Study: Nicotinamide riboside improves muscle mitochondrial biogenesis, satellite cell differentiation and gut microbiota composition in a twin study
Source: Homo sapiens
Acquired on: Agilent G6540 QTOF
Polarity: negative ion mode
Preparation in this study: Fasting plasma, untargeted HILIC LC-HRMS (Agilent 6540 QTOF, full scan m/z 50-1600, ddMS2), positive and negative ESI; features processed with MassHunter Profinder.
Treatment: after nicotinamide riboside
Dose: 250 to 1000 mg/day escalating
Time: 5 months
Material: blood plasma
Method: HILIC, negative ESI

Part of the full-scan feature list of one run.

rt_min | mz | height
0.47 | 757.003 | 1.3e3
0.47 | 759.005 | 1.3e3
0.47 | 493.001 | 1.2e3
0.47 | 316.997 | 1.2e3
0.47 | 831.008 | 1.2e3
0.47 | 771.006 | 1.2e3
0.47 | 761.008 | 1.1e3
0.47 | 747.003 | 1.1e3
0.47 | 793.005 | 1.1e3
0.47 | 272.990 | 1.1e3
0.47 | 817.011 | 1.1e3
0.47 | 744.999 | 1.1e3
0.47 | 849.009 | 1.1e3
0.47 | 787.006 | 1.1e3
0.47 | 835.004 | 1.0e3
0.47 | 867.008 | 1.0e3
0.47 | 825.007 | 1.0e3
0.47 | 855.007 | 1.0e3
0.47 | 224.996 | 1.0e3
0.47 | 310.997 | 9.9e2
0.47 | 905.010 | 9.7e2
0.47 | 879.009 | 9.5e2
0.47 | 1023.011 | 8.2e2
0.47 | 1027.015 | 8.2e2
0.48 | 661.005 | 1.3e3
0.48 | 799.008 | 1.3e3
0.48 | 524.995 | 1.2e3
0.48 | 606.995 | 1.2e3
0.48 | 875.005 | 1.2e3
0.48 | 246.995 | 1.2e3
0.48 | 811.006 | 1.2e3
0.48 | 288.999 | 1.2e3
0.48 | 330.990 | 1.2e3
0.48 | 707.001 | 1.1e3
0.48 | 460.994 | 1.1e3
0.48 | 296.994 | 1.1e3
0.48 | 869.008 | 1.0e3
0.48 | 763.007 | 1.0e3
0.48 | 853.007 | 1.0e3
0.48 | 907.007 | 9.8e2
0.48 | 857.005 | 9.7e2
0.48 | 999.013 | 9.2e2
0.48 | 915.013 | 8.7e2
0.48 | 913.002 | 8.5e2
0.48 | 949.016 | 8.4e2
0.49 | 809.008 | 1.1e3
0.49 | 743.003 | 1.1e3
0.49 | 969.005 | 1.1e3
0.49 | 760.999 | 1.0e3
0.49 | 865.012 | 1.0e3
0.49 | 1005.011 | 8.3e2
0.50 | 751.005 | 1.2e3
0.50 | 262.992 | 1.1e3
0.50 | 945.003 | 8.2e2
0.51 | 721.004 | 1.3e3
0.51 | 252.989 | 1.2e3
0.51 | 773.003 | 1.2e3
0.51 | 839.008 | 1.2e3
0.51 | 442.991 | 1.0e3
0.51 | 200.998 | 9.9e2
0.51 | 851.009 | 9.4e2
0.51 | 935.009 | 8.1e2
0.52 | 684.999 | 1.3e3
0.52 | 805.007 | 1.2e3
0.52 | 256.987 | 1.1e3
0.52 | 660.997 | 1.1e3
0.52 | 989.005 | 1.0e3
0.52 | 833.012 | 8.7e2
0.53 | 372.995 | 1.3e3
0.53 | 817.005 | 1.2e3
0.53 | 428.991 | 1.2e3
0.53 | 717.008 | 1.1e3
0.53 | 961.009 | 8.5e2
0.53 | 991.018 | 8.3e2
0.53 | 1087.017 | 8.0e2
0.54 | 690.998 | 1.1e3
0.55 | 795.010 | 1.0e3
0.55 | 823.007 | 9.4e2
0.55 | 911.009 | 8.4e2
0.56 | 829.006 | 8.5e2
0.57 | 314.989 | 1.2e3
0.57 | 336.990 | 1.1e3
0.57 | 903.017 | 1.1e3
0.57 | 674.995 | 8.8e2
0.57 | 338.999 | 8.3e2
0.58 | 479.000 | 8.9e2
0.58 | 827.013 | 8.7e2
0.59 | 352.995 | 1.2e3
0.59 | 536.999 | 1.1e3
0.61 | 320.997 | 1.0e3
0.63 | 686.997 | 1.1e3
0.63 | 310.995 | 9.3e2
0.64 | 745.008 | 1.1e3
0.64 | 278.990 | 1.0e3
0.64 | 698.998 | 9.8e2
0.64 | 725.009 | 9.5e2
0.64 | 907.009 | 9.3e2
0.64 | 793.014 | 8.4e2
0.64 | 905.011 | 8.2e2
0.65 | 808.999 | 1.2e3
